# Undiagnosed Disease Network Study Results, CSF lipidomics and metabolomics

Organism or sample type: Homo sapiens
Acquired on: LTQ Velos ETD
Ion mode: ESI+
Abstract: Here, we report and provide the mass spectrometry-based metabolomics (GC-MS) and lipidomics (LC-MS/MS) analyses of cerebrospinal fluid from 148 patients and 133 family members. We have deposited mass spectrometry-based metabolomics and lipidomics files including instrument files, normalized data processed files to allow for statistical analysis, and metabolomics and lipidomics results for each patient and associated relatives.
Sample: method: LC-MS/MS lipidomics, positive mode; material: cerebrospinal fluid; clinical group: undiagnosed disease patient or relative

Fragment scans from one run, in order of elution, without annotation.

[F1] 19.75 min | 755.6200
strong, above 25% of base peak: m/z 184.073
weak, below 25%: m/z 125.000 / 185.077 / 186.077

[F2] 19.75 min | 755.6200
strong, above 25% of base peak: m/z 183.993
weak, below 25%: m/z 184.981 / 186.072 / 513.252

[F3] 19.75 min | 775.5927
strong, above 25% of base peak: m/z 146.982 / 570.547 / 592.529 / 716.521
weak, below 25%: m/z 474.297 / 775.595

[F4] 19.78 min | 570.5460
strong, above 25% of base peak: m/z 225.139 / 272.263
weak, below 25%: m/z 121.069 / 123.046 / 135.057 / 137.103 / 149.136 / 151.148 / 158.161 / 163.037 / 207.170 / 254.266 / 328.296 / 496.428 / 514.430 / 553.360

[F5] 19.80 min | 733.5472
strong, above 25% of base peak: m/z 120.966 / 164.008 / 570.548 / 592.529 / 690.506
weak, below 25%: m/z 145.998 / 272.297 / 401.207 / 419.216 / 448.282 / 610.540 / 733.550

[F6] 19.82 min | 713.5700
strong, above 25% of base peak: m/z 572.493
weak, below 25%: m/z 570.548 / 571.674

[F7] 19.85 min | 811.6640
strong, above 25% of base peak: m/z 183.947 / 753.424
weak, below 25%: m/z 184.993 / 570.377 / 626.479 / 681.293 / 748.395 / 750.956 / 751.571 / 754.132 / 793.665 / 794.524

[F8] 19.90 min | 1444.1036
strong, above 25% of base peak: m/z 120.966 / 164.008 / 570.548 / 592.529 / 690.505 / 733.547
weak, below 25%: m/z 448.280 / 591.523 / 610.538

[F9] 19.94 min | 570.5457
strong, above 25% of base peak: m/z 225.148 / 254.240 / 272.286
weak, below 25%: m/z 121.062 / 123.025 / 135.077 / 136.987 / 149.003 / 151.034 / 153.199 / 163.087 / 207.182 / 226.257 / 271.338 / 273.296 / 328.328 / 496.480 / 514.576 / 553.381

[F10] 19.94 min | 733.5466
strong, above 25% of base peak: m/z 120.966 / 164.008 / 570.548 / 592.529 / 690.506
weak, below 25%: m/z 145.998 / 272.297 / 401.207 / 419.217 / 448.282 / 610.539 / 733.551

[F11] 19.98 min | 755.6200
strong, above 25% of base peak: m/z 184.073
weak, below 25%: m/z 167.980 / 185.077 / 186.078 / 448.282 / 513.305

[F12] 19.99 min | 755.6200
strong, above 25% of base peak: m/z 183.934 / 184.933
weak, below 25%: m/z 185.951 / 448.159 / 466.128 / 513.288 / 712.362

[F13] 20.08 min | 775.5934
strong, above 25% of base peak: m/z 146.982 / 570.547 / 592.528 / 716.521
weak, below 25%: m/z 474.297 / 775.595

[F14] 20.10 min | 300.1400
strong, above 25% of base peak: m/z 240.230 / 241.049 / 247.240 / 266.122 / 282.334 / 283.132
weak, below 25%: m/z 97.097 / 101.967 / 108.031 / 110.069 / 114.065 / 128.129 / 149.135 / 153.926 / 167.020 / 197.189 / 200.228 / 207.128 / 215.109 / 222.948 / 229.116 / 258.073 / 265.260 / 267.165 / 269.175

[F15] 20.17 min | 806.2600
strong, above 25% of base peak: m/z 237.079 / 238.080 / 239.076
weak, below 25%: m/z 163.060 / 223.064 / 311.098

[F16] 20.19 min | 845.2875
strong, above 25% of base peak: m/z 756.156 / 759.485 / 760.579 / 775.607 / 784.713 / 785.645 / 826.688
weak, below 25%: m/z 367.154 / 464.291 / 490.299 / 511.360 / 545.310 / 551.529 / 661.436 / 700.352 / 710.324 / 727.559 / 745.633 / 757.021 / 757.676 / 758.677 / 763.371 / 776.702 / 786.564 / 787.737 / 789.331 / 796.054 / 797.697 / 798.681 / 808.802 / 810.606 / 813.224 / 827.641 / 833.484 / 835.537 / 836.542

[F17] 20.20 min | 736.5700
strong, above 25% of base peak: m/z 184.073 / 185.077
weak, below 25%: m/z 125.000 / 186.078

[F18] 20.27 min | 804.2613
strong, above 25% of base peak: m/z 755.124
weak, below 25%: m/z 237.053 / 533.048 / 754.261

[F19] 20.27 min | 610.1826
strong, above 25% of base peak: m/z 221.084 / 355.070
weak, below 25%: m/z 147.066 / 149.045 / 239.095 / 266.999 / 281.051 / 285.010 / 299.062 / 344.976 / 400.984 / 415.037 / 418.995

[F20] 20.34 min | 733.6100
strong, above 25% of base peak: m/z 184.073 / 185.077
weak, below 25%: m/z 186.077

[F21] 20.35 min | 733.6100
strong, above 25% of base peak: m/z 184.000 / 184.976
weak, below 25%: m/z 186.018 / 690.504 / 715.485

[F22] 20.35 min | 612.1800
strong, above 25% of base peak: m/z 221.084 / 355.070 / 356.070 / 357.067
weak, below 25%: m/z 147.065 / 149.045 / 151.042 / 222.085 / 223.080 / 239.095 / 241.091 / 255.232 / 266.999 / 267.998 / 268.996 / 281.051 / 282.051 / 283.049 / 283.263 / 285.010 / 286.009 / 287.007 / 299.062 / 300.062 / 301.060 / 328.964 / 346.976 / 400.985 / 401.986 / 402.982 / 416.038 / 417.035 / 420.994 / 491.052

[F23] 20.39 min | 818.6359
strong, above 25% of base peak: m/z 760.562
weak, below 25%: m/z 478.419 / 504.364 / 677.658 / 753.591 / 756.830 / 758.451 / 759.539 / 763.081 / 775.550 / 776.583 / 782.676 / 783.599 / 798.516 / 800.786 / 801.639

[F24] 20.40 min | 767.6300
strong, above 25% of base peak: m/z 183.915
weak, below 25%: m/z 478.220 / 577.400 / 578.494 / 638.638 / 639.440 / 707.403 / 708.402 / 737.160

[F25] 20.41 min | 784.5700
strong, above 25% of base peak: m/z 146.982 / 578.522 / 579.526 / 600.504 / 601.507
weak, below 25%: m/z 147.985 / 148.986 / 184.073 / 468.256 / 577.519 / 599.501 / 724.497 / 725.500 / 784.575

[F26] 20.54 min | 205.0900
strong, above 25% of base peak: m/z 148.926
weak, below 25%: m/z 104.052 / 104.995 / 125.093 / 145.074 / 163.122 / 177.206 / 187.129

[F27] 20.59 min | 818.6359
strong, above 25% of base peak: m/z 184.073 / 504.344
weak, below 25%: m/z 146.982 / 281.059 / 307.781 / 478.327 / 486.082 / 505.350 / 506.357 / 507.363 / 510.532 / 526.329 / 527.321 / 536.147 / 576.867 / 635.554 / 677.538 / 740.523 / 749.608

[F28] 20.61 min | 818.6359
strong, above 25% of base peak: m/z 504.254 / 633.478 / 677.318
weak, below 25%: m/z 184.072 / 478.352 / 505.141 / 506.262 / 507.211 / 526.343 / 527.394 / 552.477 / 635.564 / 675.579 / 678.106 / 733.334 / 758.530 / 759.443 / 760.605 / 775.440 / 776.649 / 782.575 / 783.514 / 786.539 / 800.560 / 801.552

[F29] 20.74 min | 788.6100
strong, above 25% of base peak: m/z 184.073
weak, below 25%: m/z 125.000 / 185.077 / 186.078

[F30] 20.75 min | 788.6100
strong, above 25% of base peak: m/z 183.991
weak, below 25%: m/z 184.965 / 185.985 / 728.584 / 729.548 / 770.620 / 771.600
